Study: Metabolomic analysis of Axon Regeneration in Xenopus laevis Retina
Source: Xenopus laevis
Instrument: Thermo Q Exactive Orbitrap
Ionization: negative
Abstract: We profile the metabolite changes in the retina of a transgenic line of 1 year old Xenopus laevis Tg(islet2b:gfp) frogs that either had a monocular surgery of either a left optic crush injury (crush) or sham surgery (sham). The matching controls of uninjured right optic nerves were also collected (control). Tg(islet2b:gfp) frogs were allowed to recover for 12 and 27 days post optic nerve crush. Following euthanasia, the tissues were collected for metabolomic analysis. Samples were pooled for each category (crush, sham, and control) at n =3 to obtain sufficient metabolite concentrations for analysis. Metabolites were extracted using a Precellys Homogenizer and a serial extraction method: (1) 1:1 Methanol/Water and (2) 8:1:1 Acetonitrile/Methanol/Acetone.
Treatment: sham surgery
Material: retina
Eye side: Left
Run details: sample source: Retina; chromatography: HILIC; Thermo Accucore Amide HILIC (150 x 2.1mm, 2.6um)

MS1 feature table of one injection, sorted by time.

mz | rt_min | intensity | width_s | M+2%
422.230 | 4.50 | 1.7e4 | 8 | -
197.797 | 4.50 | 1.7e4 | 7 | -
162.902 | 4.50 | 1.7e4 | 9 | -
182.988 | 4.50 | 1.6e4 | 4 | -
195.840 | 4.50 | 1.6e4 | 5 | -
172.078 | 4.50 | 1.6e4 | 12 | -
139.001 | 4.50 | 1.6e4 | 7 | -
594.323 | 4.50 | 1.6e4 | 15 | -
195.847 | 4.50 | 1.4e4 | 8 | -
245.948 | 4.50 | 1.4e4 | 8 | -
87.008 | 4.50 | 1.4e4 | 4 | -
199.814 | 4.50 | 1.4e4 | 7 | -
135.912 | 4.50 | 1.3e4 | 8 | -
127.869 | 4.50 | 1.3e4 | 9 | -
72.942 | 4.50 | 1.3e4 | 7 | -
128.998 | 4.50 | 1.3e4 | 10 | -
220.100 | 4.50 | 1.3e4 | 8 | -
284.081 | 4.50 | 1.2e4 | 7 | -
117.018 | 4.50 | 1.1e4 | 39 | -
129.018 | 4.50 | 1.1e4 | 10 | -
173.868 | 4.50 | 1.1e4 | 10 | -
186.883 | 4.50 | 1.1e4 | 9 | -
195.783 | 4.50 | 1.0e4 | 7 | -
220.098 | 4.50 | 1.0e4 | 13 | -
311.169 | 4.50 | 9.4e3 | 12 | -
265.148 | 4.50 | 9.3e3 | 10 | -
287.078 | 4.50 | 7.9e3 | 8 | -
131.035 | 4.50 | 7.6e3 | 13 | -
117.020 | 4.50 | 7.5e3 | 7 | -
235.926 | 4.51 | 8.6e4 | 5 | -
249.942 | 4.51 | 4.6e4 | 7 | -
126.935 | 4.51 | 3.2e4 | 7 | -
87.713 | 4.51 | 3.0e4 | 6 | -
88.003 | 4.51 | 2.8e4 | 7 | -
225.897 | 4.51 | 2.4e4 | 8 | -
192.929 | 4.51 | 2.0e4 | 8 | -
231.071 | 4.51 | 2.0e4 | 7 | -
94.989 | 4.51 | 2.0e4 | 12 | -
220.814 | 4.51 | 1.7e4 | 7 | -
294.983 | 4.51 | 1.7e4 | 8 | -
325.185 | 4.51 | 1.6e4 | 4 | -
87.717 | 4.51 | 1.6e4 | 7 | -
425.205 | 4.51 | 1.5e4 | 8 | -
188.933 | 4.51 | 1.4e4 | 8 | -
635.713 | 4.51 | 1.2e4 | 6 | -
129.055 | 4.51 | 1.2e4 | 15 | -
153.991 | 4.51 | 1.2e4 | 8 | -
488.075 | 4.51 | 1.2e4 | 8 | -
145.050 | 4.51 | 1.1e4 | 19 | -
169.873 | 4.53 | 6.6e4 | 7 | -
391.189 | 4.53 | 4.3e4 | 8 | -
501.721 | 4.53 | 4.3e4 | 8 | -
174.955 | 4.53 | 4.0e4 | 31 | -
423.208 | 4.53 | 3.3e4 | 6 | -
221.800 | 4.53 | 3.2e4 | 8 | -
124.990 | 4.53 | 3.2e4 | 7 | -
114.016 | 4.53 | 3.0e4 | 10 | -
165.843 | 4.53 | 2.7e4 | 9 | -
166.017 | 4.53 | 2.4e4 | 8 | -
181.839 | 4.53 | 2.3e4 | 8 | -
300.031 | 4.53 | 1.8e4 | 8 | -
70.945 | 4.53 | 1.8e4 | 8 | -
116.003 | 4.53 | 1.7e4 | 10 | -
566.347 | 4.53 | 1.6e4 | 8 | -
168.875 | 4.53 | 1.6e4 | 13 | -
119.993 | 4.53 | 1.6e4 | 9 | -
87.715 | 4.53 | 1.6e4 | 12 | -
298.097 | 4.53 | 1.5e4 | 9 | -
225.796 | 4.53 | 1.5e4 | 8 | -
130.995 | 4.53 | 1.3e4 | 7 | -
528.287 | 4.53 | 1.1e4 | 8 | -
118.004 | 4.53 | 1.1e4 | 9 | -
262.976 | 4.53 | 8.4e3 | 24 | -
111.019 | 4.53 | 7.7e3 | 9 | -
213.889 | 4.53 | 7.3e3 | 10 | -
92.927 | 4.55 | 8.7e4 | 7 | -
179.902 | 4.55 | 8.6e4 | 7 | -
256.822 | 4.55 | 8.2e4 | 4 | -
260.141 | 4.55 | 7.8e4 | 7 | -
128.959 | 4.55 | 7.6e4 | 7 | -
215.138 | 4.55 | 7.3e4 | 8 | -
135.970 | 4.55 | 7.1e4 | 7 | -
224.077 | 4.55 | 6.4e4 | 8 | -
258.819 | 4.55 | 6.1e4 | 8 | -
253.827 | 4.55 | 5.9e4 | 7 | -
201.122 | 4.55 | 5.7e4 | 7 | -
265.851 | 4.55 | 5.5e4 | 8 | -
173.094 | 4.55 | 5.5e4 | 6 | -
171.870 | 4.55 | 5.3e4 | 7 | -
182.896 | 4.55 | 5.1e4 | 8 | -
345.184 | 4.55 | 4.9e4 | 7 | -
206.840 | 4.55 | 4.9e4 | 8 | -
68.994 | 4.55 | 4.7e4 | 25 | -
145.941 | 4.55 | 4.6e4 | 6 | -
181.899 | 4.55 | 4.5e4 | 5 | -
125.872 | 4.55 | 4.4e4 | 6 | -
386.075 | 4.55 | 4.4e4 | 7 | -
495.730 | 4.55 | 4.3e4 | 7 | -
223.798 | 4.55 | 4.1e4 | 7 | -
90.993 | 4.55 | 4.1e4 | 7 | -
